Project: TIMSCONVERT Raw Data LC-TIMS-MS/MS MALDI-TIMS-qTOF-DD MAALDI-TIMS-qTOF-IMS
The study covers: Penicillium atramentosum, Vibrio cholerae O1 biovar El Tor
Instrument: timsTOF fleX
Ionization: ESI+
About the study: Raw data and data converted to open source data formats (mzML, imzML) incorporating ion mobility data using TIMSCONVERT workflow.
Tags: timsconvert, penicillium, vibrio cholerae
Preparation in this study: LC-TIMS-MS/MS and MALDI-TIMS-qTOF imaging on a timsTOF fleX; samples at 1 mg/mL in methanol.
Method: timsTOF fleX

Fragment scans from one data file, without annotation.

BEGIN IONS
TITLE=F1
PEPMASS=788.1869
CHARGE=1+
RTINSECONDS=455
133.089 100
133.087 82
117.091 69
103.078 61
103.076 61
788.188 57
319.222 54
147.103 53
177.115 46
770.484 46
597.395 46
411.258 46
591.731 44
191.132 44
129.092 43
292.706 43
411.948 43
403.279 42
99.081 41
559.354 41
578.718 41
328.810 40
102.068 39
213.153 37
629.415 37
412.281 37
124.082 37
133.085 35
END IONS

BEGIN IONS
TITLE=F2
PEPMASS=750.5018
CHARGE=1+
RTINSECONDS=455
133.087 100
133.089 83
750.508 70
101.061 51
109.076 48
133.091 39
131.091 36
750.499 36
750.512 33
173.118 32
133.085 32
109.078 29
124.082 26
109.075 26
134.092 19
117.093 18
264.179 18
102.066 17
745.814 17
177.113 16
377.259 16
102.065 15
129.094 15
288.858 14
117.094 14
147.105 14
462.295 14
103.075 14
END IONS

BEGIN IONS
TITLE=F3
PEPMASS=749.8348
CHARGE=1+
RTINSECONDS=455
749.837 100
133.089 94
133.087 92
109.076 47
749.833 47
129.092 41
109.078 33
193.134 31
101.061 27
397.275 21
358.742 20
102.069 20
133.081 19
103.075 19
124.082 19
366.000 19
133.083 18
130.098 18
129.096 18
294.187 18
235.154 17
116.084 17
745.175 17
645.787 16
744.839 16
109.080 16
116.086 16
177.113 16
END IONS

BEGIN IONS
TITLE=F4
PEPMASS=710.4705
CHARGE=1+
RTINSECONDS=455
133.087 100
102.069 60
133.089 39
133.091 36
372.255 26
102.071 24
109.078 21
117.057 20
103.076 20
177.117 20
117.093 20
173.116 19
177.115 18
101.060 17
117.094 17
710.466 17
416.034 17
359.230 16
147.103 16
130.094 16
412.779 16
330.222 16
413.273 16
405.020 16
131.093 16
400.938 16
129.090 15
441.283 15
END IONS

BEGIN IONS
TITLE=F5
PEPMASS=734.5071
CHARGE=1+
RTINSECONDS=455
133.089 100
391.764 86
734.511 65
481.306 60
130.094 59
571.366 59
300.703 57
383.275 48
137.087 46
719.445 44
413.280 42
177.115 40
729.825 39
392.268 38
134.090 35
530.764 35
173.114 33
610.412 33
101.060 32
734.503 31
366.257 28
175.133 26
333.224 25
359.251 25
543.339 25
129.092 24
381.260 24
232.161 21
END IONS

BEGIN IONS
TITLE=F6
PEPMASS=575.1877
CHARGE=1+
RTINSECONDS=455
133.087 100
177.113 57
177.115 56
133.091 52
160.109 52
124.082 47
101.063 46
168.111 46
133.089 45
102.068 44
191.132 44
116.084 43
235.156 41
191.129 38
147.105 37
205.145 36
173.118 36
133.085 35
293.198 35
225.153 34
131.091 33
131.089 33
103.076 33
145.107 32
168.107 32
187.133 31
227.147 31
338.733 31
END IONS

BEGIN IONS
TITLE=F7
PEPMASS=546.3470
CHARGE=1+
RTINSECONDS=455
133.087 100
133.089 66
177.115 57
101.063 52
168.109 41
240.160 37
103.076 36
131.089 36
219.137 35
103.079 34
147.103 34
197.133 33
241.814 32
268.853 32
415.950 32
543.339 32
278.937 31
189.136 31
229.154 31
288.860 30
131.087 30
131.091 30
97.065 29
226.150 29
293.203 29
310.192 29
101.060 28
244.173 28
END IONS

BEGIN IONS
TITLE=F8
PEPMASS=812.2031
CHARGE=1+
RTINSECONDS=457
133.089 100
102.069 88
109.076 77
103.076 69
133.091 57
103.078 48
147.103 47
129.092 43
115.075 43
234.145 40
391.270 37
445.963 37
275.173 36
129.076 36
810.508 32
443.294 32
809.874 32
131.071 31
478.976 31
277.198 30
518.354 29
124.082 28
168.113 28
159.089 28
129.096 27
586.897 27
131.073 27
153.105 26
END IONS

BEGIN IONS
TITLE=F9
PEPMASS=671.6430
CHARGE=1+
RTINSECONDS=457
133.087 100
109.076 91
133.089 78
177.113 71
102.071 63
177.117 59
177.115 51
102.069 47
124.084 46
101.063 46
103.076 39
103.075 38
102.068 34
374.248 34
109.078 34
328.223 33
131.091 32
191.132 32
129.094 30
131.109 30
354.900 30
287.696 27
180.109 27
99.081 26
177.121 26
331.722 26
146.091 24
115.079 24
END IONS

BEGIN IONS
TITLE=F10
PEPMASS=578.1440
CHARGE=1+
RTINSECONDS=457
133.089 100
133.091 100
363.254 97
349.219 80
260.901 75
197.129 70
190.119 66
136.083 65
572.871 65
133.087 64
189.131 63
345.740 63
396.995 62
109.071 61
363.206 57
147.105 56
104.080 54
109.076 54
401.264 54
410.029 53
314.692 52
101.074 51
300.196 51
432.208 51
376.925 51
558.330 51
296.188 50
329.229 50
END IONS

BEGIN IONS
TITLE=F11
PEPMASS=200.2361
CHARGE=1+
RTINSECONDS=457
116.142 100
116.144 82
200.236 60
200.238 48
END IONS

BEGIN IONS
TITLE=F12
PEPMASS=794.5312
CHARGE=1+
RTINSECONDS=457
103.076 100
102.069 94
129.092 68
109.076 59
133.085 52
147.105 48
133.091 44
133.081 42
177.117 41
133.089 39
328.235 39
129.096 38
101.061 34
104.078 34
111.076 33
767.811 31
274.851 30
412.288 28
102.068 28
178.117 28
445.969 28
102.066 28
410.336 27
146.097 26
433.799 26
505.834 26
556.674 26
173.123 25
END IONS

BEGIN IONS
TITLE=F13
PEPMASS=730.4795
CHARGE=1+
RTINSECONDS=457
133.089 100
133.087 100
129.092 80
102.069 70
133.085 49
101.061 39
147.105 37
103.078 32
124.086 30
177.113 30
109.078 28
124.084 28
279.185 27
116.086 27
129.096 27
401.948 25
372.935 25
235.161 25
103.076 23
529.356 23
592.392 23
129.094 22
362.246 22
330.727 21
323.721 20
133.083 20
147.103 19
258.167 19
END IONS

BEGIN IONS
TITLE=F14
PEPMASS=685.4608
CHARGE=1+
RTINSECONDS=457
133.087 100
103.076 72
103.078 53
368.996 49
435.058 45
102.069 41
133.092 36
349.243 33
349.245 33
133.089 33
536.993 32
151.088 32
191.132 32
335.231 31
325.218 30
405.275 29
271.185 29
337.225 29
412.031 28
612.729 28
109.076 28
402.274 27
153.103 26
418.213 26
177.113 26
246.153 26
373.252 25
316.719 25
END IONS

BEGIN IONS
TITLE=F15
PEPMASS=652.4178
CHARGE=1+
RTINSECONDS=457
133.087 100
102.069 78
133.089 73
129.092 52
101.060 51
103.076 49
109.076 39
109.078 36
133.085 36
102.068 35
287.693 28
101.061 28
440.795 25
177.117 24
116.084 23
133.092 22
133.091 20
294.203 19
372.758 19
339.891 19
375.751 19
361.747 18
129.094 18
279.180 18
177.115 18
335.228 18
182.126 17
291.361 17
END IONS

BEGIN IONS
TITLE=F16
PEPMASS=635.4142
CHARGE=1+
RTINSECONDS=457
133.087 100
102.068 35
133.091 33
364.246 31
102.069 27
278.832 26
177.115 25
133.089 24
441.798 24
288.858 22
117.057 22
147.105 22
366.917 21
368.993 21
466.268 21
475.655 20
493.320 20
299.214 20
404.280 20
521.348 19
629.907 19
383.770 19
103.076 19
416.076 19
269.846 19
177.110 19
361.906 19
445.809 19
END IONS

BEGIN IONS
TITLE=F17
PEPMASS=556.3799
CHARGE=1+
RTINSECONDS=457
133.087 100
333.896 62
335.217 61
133.089 57
268.159 57
175.116 52
332.900 51
340.883 50
416.289 49
260.840 49
539.038 49
110.081 48
254.181 48
428.262 47
279.862 46
416.283 43
424.281 42
194.127 40
343.250 40
373.988 40
537.843 40
397.279 39
398.281 39
265.833 38
460.791 38
124.080 37
129.094 37
109.078 37
END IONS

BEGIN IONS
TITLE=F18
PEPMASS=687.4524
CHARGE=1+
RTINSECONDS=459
133.089 100
133.087 85
102.069 38
109.078 35
129.092 35
147.103 30
470.986 28
191.132 24
389.253 24
101.060 23
138.099 22
303.876 22
563.870 22
329.725 22
103.078 21
340.223 20
109.076 19
321.227 19
332.900 19
435.965 19
271.188 18
308.877 18
420.783 18
514.020 18
611.416 18
250.166 17
509.355 17
469.797 17
END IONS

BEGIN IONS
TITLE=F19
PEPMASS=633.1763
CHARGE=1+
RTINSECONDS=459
124.084 100
465.508 99
629.911 99
481.504 95
379.263 93
374.744 91
415.780 91
394.025 90
358.891 88
507.324 85
372.002 85
456.804 85
579.364 84
399.013 83
215.151 83
379.257 83
368.259 82
375.757 82
534.846 82
578.357 82
413.775 81
289.871 80
353.737 80
133.087 76
339.224 76
339.239 76
387.270 73
446.310 73
END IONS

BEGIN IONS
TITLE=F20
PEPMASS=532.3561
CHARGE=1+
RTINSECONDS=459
133.087 100
129.094 43
131.091 42
103.076 37
116.084 37
133.089 33
109.076 33
235.156 30
138.097 29
177.115 29
147.103 27
100.077 25
221.140 24
124.080 22
210.150 22
211.146 22
182.123 22
353.250 22
422.285 21
146.099 21
153.103 21
179.855 21
275.179 21
160.111 20
160.113 19
226.112 19
219.812 19
497.330 19
END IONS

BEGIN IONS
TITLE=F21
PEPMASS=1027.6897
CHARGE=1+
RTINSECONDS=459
133.087 100
147.105 98
1027.693 76
131.109 71
133.085 49
103.076 47
153.103 41
205.152 40
129.089 36
179.103 33
177.115 32
173.102 31
109.067 31
109.080 30
122.897 30
157.088 29
133.094 29
101.060 28
131.107 28
197.129 28
177.113 26
131.093 25
134.093 25
141.090 25
133.091 25
135.096 24
205.148 24
182.126 23
END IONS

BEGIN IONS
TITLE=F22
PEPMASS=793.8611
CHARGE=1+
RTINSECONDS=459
133.091 100
133.087 95
102.069 94
793.863 92
109.076 69
793.872 65
109.075 53
101.061 48
173.121 43
131.089 42
116.086 37
191.129 36
739.505 34
131.093 34
133.089 34
315.211 34
117.059 32
133.083 32
164.095 31
129.087 31
725.983 30
165.106 29
280.690 29
301.196 29
320.873 29
124.080 28
435.796 28
153.103 28
END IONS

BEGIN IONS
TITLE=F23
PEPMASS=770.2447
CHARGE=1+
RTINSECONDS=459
133.087 100
133.089 81
102.069 62
109.078 55
133.091 37
768.512 37
102.071 29
127.078 22
103.076 21
101.061 21
131.091 19
131.109 19
133.085 19
133.092 17
320.196 17
143.108 16
177.117 16
146.097 16
117.093 15
153.105 15
302.701 15
383.018 14
364.756 14
329.731 14
768.516 14
131.073 14
159.105 13
346.725 13
END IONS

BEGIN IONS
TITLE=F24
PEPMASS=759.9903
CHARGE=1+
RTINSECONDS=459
102.068 100
395.001 57
758.003 56
204.135 55
387.267 55
442.535 49
323.894 48
609.065 46
180.105 44
133.085 43
612.072 43
427.291 41
464.560 41
102.069 40
133.089 38
127.077 38
350.224 37
127.075 37
129.090 37
109.083 30
133.092 30
303.182 30
107.071 30
280.184 29
102.066 29
725.524 27
134.095 26
685.460 26
END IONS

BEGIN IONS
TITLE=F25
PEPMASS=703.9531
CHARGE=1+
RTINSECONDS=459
133.089 100
133.087 85
102.069 40
103.078 39
102.068 33
109.078 32
133.085 29
109.076 28
129.092 26
101.060 25
700.469 24
101.064 23
116.086 23
103.075 23
103.076 21
131.089 20
147.103 18
101.061 18
147.101 18
129.094 18
700.473 17
124.084 16
131.091 15
147.107 14
393.251 14
449.306 13
357.928 13
316.964 13
END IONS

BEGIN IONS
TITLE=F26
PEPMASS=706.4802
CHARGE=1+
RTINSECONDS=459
133.089 100
706.483 66
102.068 60
103.076 56
706.475 54
134.093 47
124.084 45
129.094 45
700.477 43
147.103 43
131.091 39
143.106 38
133.087 38
133.081 36
101.063 36
706.487 36
109.076 34
388.250 32
293.861 32
129.096 32
402.772 28
372.258 28
404.763 28
389.272 28
396.954 28
492.327 27
116.089 26
177.110 26
END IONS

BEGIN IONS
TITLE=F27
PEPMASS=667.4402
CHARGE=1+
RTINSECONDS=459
133.089 100
133.087 86
101.061 40
102.068 37
109.076 28
147.103 27
129.092 24
124.080 23
101.060 23
129.094 22
102.066 21
124.082 21
337.228 21
133.091 19
102.071 18
358.742 17
101.064 17
411.944 17
380.246 17
131.071 16
379.008 16
103.075 16
238.166 16
354.239 16
373.750 16
394.019 15
477.901 15
256.178 15
END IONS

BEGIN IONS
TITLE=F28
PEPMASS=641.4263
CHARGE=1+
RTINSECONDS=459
133.087 100
109.076 83
102.069 79
101.061 59
147.103 58
133.089 57
221.140 54
133.091 45
147.105 44
177.115 37
129.092 37
177.113 36
131.089 35
103.076 35
220.152 33
339.885 33
131.091 33
133.085 33
293.201 32
102.068 32
146.091 28
368.250 26
109.078 25
428.271 25
338.236 24
397.669 24
249.172 24
419.759 24
END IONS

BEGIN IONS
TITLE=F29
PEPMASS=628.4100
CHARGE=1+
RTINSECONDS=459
133.089 100
133.087 52
235.156 41
117.093 41
191.132 40
129.094 36
102.068 36
175.118 35
102.071 35
221.140 32
109.078 30
177.115 29
341.834 29
313.950 28
342.235 26
109.076 26
102.065 25
404.769 25
124.080 25
101.060 24
221.144 24
124.084 24
109.080 24
177.113 23
189.116 22
360.246 22
204.133 22
364.759 22
END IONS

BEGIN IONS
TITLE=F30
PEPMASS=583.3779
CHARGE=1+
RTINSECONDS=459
102.069 100
133.089 90
177.115 74
133.087 67
103.078 53
153.103 52
133.085 46
147.103 44
177.113 42
131.089 36
147.101 31
117.093 30
124.084 30
131.091 29
161.119 29
133.091 29
228.150 26
101.061 24
205.148 24
197.129 23
146.095 23
368.836 23
101.063 22
178.117 21
265.168 21
169.117 20
400.258 20
313.203 20
END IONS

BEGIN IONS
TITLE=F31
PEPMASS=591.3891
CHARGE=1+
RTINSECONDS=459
133.087 100
103.076 77
133.089 56
177.113 53
387.267 44
331.722 44
153.101 41
443.287 36
407.865 35
424.281 31
266.163 28
400.273 28
362.213 28
191.129 27
402.252 27
415.081 27
102.073 27
421.950 27
160.111 27
450.540 27
441.695 27
458.880 27
147.105 26
249.841 26
403.673 26
274.856 26
275.173 26
283.860 26
END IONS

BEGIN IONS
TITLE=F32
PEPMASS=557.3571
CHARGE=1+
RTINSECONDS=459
133.089 100
124.080 80
129.101 48
177.113 45
101.061 45
221.137 42
308.208 42
292.687 38
153.105 38
469.290 37
116.084 36
102.073 35
413.283 34
131.075 33
221.142 33
355.731 33
361.236 32
220.152 31
255.174 29
233.176 29
160.111 29
215.132 29
133.092 28
182.123 28
213.144 28
177.115 27
133.087 27
147.105 26
END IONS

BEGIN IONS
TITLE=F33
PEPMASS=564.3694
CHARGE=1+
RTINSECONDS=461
109.076 100
272.183 68
177.113 62
425.265 58
369.990 54
124.082 50
133.087 46
337.222 46
272.185 40
115.079 39
193.142 38
197.133 38
204.142 38
316.719 38
183.129 38
230.160 37
292.706 37
101.060 37
133.089 36
398.716 36
101.064 36
486.824 36
103.084 34
147.105 34
263.191 34
253.164 33
334.193 33
351.233 32
END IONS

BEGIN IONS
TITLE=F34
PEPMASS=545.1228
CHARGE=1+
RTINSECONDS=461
355.233 100
345.893 75
365.737 72
278.689 68
204.142 66
349.981 66
248.163 64
301.210 61
307.191 53
173.085 52
543.328 52
101.061 52
438.274 52
471.319 51
326.862 50
346.728 50
351.242 50
229.147 49
478.838 49
227.797 48
282.955 48
494.303 48
102.071 48
310.206 48
125.056 46
279.183 43
133.089 43
144.062 43
END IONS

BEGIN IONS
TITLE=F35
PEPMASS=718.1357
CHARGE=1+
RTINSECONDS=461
133.087 100
102.069 49
109.078 41
103.078 37
103.076 37
147.105 37
131.089 33
133.089 33
109.076 30
133.091 27
133.085 26
715.150 23
131.071 21
277.182 20
387.935 20
101.063 19
576.173 19
555.690 19
365.242 18
339.734 18
396.265 17
321.870 17
451.966 17
625.062 16
297.200 16
380.905 16
497.086 16
131.093 15
END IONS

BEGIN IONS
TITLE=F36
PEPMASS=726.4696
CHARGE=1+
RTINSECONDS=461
133.089 100
722.806 86
722.466 82
133.087 71
129.092 71
723.142 64
103.076 63
679.243 62
723.452 62
533.607 61
323.224 61
667.924 59
318.203 59
676.429 55
724.132 55
411.284 55
467.313 55
714.972 55
714.723 54
151.090 53
715.226 52
117.094 49
153.103 48
153.105 47
388.926 47
588.644 47
658.450 47
714.719 47
END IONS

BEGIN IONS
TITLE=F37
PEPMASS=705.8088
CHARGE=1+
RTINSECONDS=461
133.089 100
103.078 47
705.815 43
704.208 33
102.071 29
705.811 29
133.091 25
109.076 23
703.961 20
117.093 20
132.081 17
133.087 17
571.865 17
103.076 17
300.865 16
147.103 16
505.006 16
147.107 16
343.244 16
700.665 16
305.863 15
373.252 15
116.086 14
127.077 14
413.267 14
577.730 14
210.148 14
350.230 14
END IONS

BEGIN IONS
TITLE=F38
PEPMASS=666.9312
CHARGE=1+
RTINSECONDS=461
133.089 100
102.069 87
346.240 58
133.091 58
129.092 50
146.095 50
421.285 49
177.117 47
129.096 46
129.094 44
147.103 44
102.071 41
127.078 40
109.076 35
133.085 35
363.999 35
191.129 34
290.698 34
133.087 34
220.161 34
350.244 33
353.740 33
393.013 32
102.068 31
134.090 31
175.118 31
314.888 29
332.892 29
END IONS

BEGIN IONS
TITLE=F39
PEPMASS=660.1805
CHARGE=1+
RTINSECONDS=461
133.087 100
133.089 73
101.061 65
133.091 41
109.075 36
124.084 34
103.076 30
109.076 29
102.069 25
658.442 24
103.078 24
406.268 22
145.107 22
465.651 19
116.084 19
117.091 19
124.082 18
191.127 18
378.759 18
109.078 18
109.080 18
175.116 17
177.113 17
323.877 16
655.424 16
281.196 16
235.156 15
299.209 15
END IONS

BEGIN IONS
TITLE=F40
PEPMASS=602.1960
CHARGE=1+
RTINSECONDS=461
133.089 100
133.087 54
103.078 42
102.069 36
109.078 33
177.117 29
133.091 27
294.203 26
191.134 23
129.092 23
177.115 22
103.076 21
331.207 21
251.172 21
425.278 21
138.099 20
102.071 19
117.096 19
102.068 19
146.097 18
240.829 18
256.823 18
330.210 18
390.261 18
131.087 18
392.255 17
574.869 17
299.209 17
END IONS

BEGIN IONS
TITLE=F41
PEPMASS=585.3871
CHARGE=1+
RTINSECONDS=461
109.078 100
133.091 90
109.076 81
227.156 77
344.228 73
328.223 65
272.185 65
117.093 62
182.123 60
388.051 60
242.136 56
288.699 55
129.090 54
547.362 53
133.089 52
305.208 52
129.096 52
323.883 52
473.520 52
339.219 48
364.005 48
116.086 48
377.213 47
252.184 47
307.216 46
249.170 46
358.736 45
162.109 45
END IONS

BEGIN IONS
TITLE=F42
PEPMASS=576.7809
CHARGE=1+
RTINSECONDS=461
102.068 100
147.105 65
343.965 61
146.097 58
133.089 55
353.740 46
425.281 44
146.095 43
132.090 42
173.110 42
284.697 42
307.853 42
278.858 41
228.148 41
286.686 41
190.123 40
189.136 40
114.096 39
470.324 39
177.113 38
427.284 38
529.847 38
191.132 38
457.297 35
249.142 32
133.087 32
117.093 31
129.094 31
END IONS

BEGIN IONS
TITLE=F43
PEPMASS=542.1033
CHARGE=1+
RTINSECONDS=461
133.089 100
103.075 66
124.082 61
249.175 42
324.891 40
448.298 38
239.140 37
213.148 37
182.128 36
298.135 35
129.092 34
188.118 34
230.155 31
289.172 31
250.226 31
302.872 30
131.107 29
147.103 29
217.128 29
129.094 28
197.131 28
305.857 28
504.311 28
325.195 27
287.200 27
220.149 26
331.216 26
479.810 26
END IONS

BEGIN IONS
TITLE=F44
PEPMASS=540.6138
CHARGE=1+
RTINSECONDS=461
316.717 100
391.251 70
175.118 68
133.087 67
285.163 64
330.179 64
271.177 59
220.161 58
342.235 58
210.808 53
173.085 53
177.113 51
205.143 51
187.782 51
351.737 51
131.091 50
133.094 49
232.903 49
368.235 48
425.284 48
316.208 47
326.205 47
204.142 46
319.888 45
226.154 44
219.144 43
263.175 43
301.207 43
END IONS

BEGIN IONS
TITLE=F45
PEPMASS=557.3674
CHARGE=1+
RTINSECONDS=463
177.117 100
133.087 77
248.833 70
390.248 47
338.733 45
252.157 44
338.230 44
355.227 44
403.010 44
295.209 43
342.732 42
436.965 41
116.084 40
347.891 39
290.175 38
455.976 37
331.199 37
472.311 37
338.980 37
474.786 37
124.082 36
395.011 36
434.754 36
209.137 35
256.180 35
284.187 35
354.897 35
548.379 34
END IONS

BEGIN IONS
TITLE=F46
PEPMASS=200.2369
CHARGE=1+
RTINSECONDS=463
200.241 100
200.238 85
116.142 2
END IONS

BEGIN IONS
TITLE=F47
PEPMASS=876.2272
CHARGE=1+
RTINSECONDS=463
133.089 100
124.084 78
129.090 65
133.085 53
153.101 52
99.081 51
278.692 46
131.118 46
288.203 45
127.078 44
129.092 43
395.265 42
874.231 42
876.222 42
109.076 42
188.139 41
206.136 40
177.113 40
631.701 40
134.086 39
175.139 38
609.908 38
379.266 36
103.075 35
599.045 35
119.111 35
131.076 35
177.115 33
END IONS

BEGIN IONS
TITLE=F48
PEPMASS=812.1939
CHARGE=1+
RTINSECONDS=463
133.087 100
133.089 85
102.068 46
133.091 40
133.085 40
103.076 39
103.078 37
101.061 36
109.078 32
109.076 26
235.156 25
147.105 23
101.080 21
492.299 21
168.109 20
116.084 20
99.081 18
286.202 18
177.115 18
124.084 17
129.094 17
102.066 17
397.279 15
102.069 15
147.101 15
133.092 15
197.131 15
131.073 14
END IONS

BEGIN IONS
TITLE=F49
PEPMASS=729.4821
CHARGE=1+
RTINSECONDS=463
133.089 100
729.479 58
402.943 57
133.087 48
103.079 45
480.326 45
355.707 45
481.036 43
386.980 42
390.011 41
102.068 41
727.722 40
382.752 40
560.135 40
553.323 39
710.685 39
268.193 39
304.212 38
103.070 38
430.013 38
309.881 37
353.315 37
426.964 36
543.701 36
177.117 35
714.706 34
299.206 34
131.071 34
END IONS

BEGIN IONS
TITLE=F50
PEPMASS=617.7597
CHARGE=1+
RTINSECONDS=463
612.084 100
614.408 76
103.076 73
133.087 72
109.078 68
616.161 61
484.999 56
255.826 56
397.272 56
424.037 54
479.322 52
249.172 51
382.267 51
404.286 51
99.081 49
124.082 49
384.250 48
365.015 47
377.269 47
133.091 45
394.757 45
580.373 45
368.259 44
187.111 44
436.301 43
333.902 42
591.884 42
431.788 42
END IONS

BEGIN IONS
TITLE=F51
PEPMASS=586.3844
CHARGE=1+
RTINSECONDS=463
133.087 100
133.089 100
102.069 49
177.115 49
101.060 45
109.076 36
102.071 32
103.076 31
191.129 31
109.078 31
133.091 29
101.061 28
103.078 27
191.127 27
129.094 26
276.940 26
109.073 25
351.239 24
99.081 23
363.730 23
249.172 22
328.902 22
293.195 22
161.117 21
133.085 21
267.148 21
235.159 21
131.109 20
END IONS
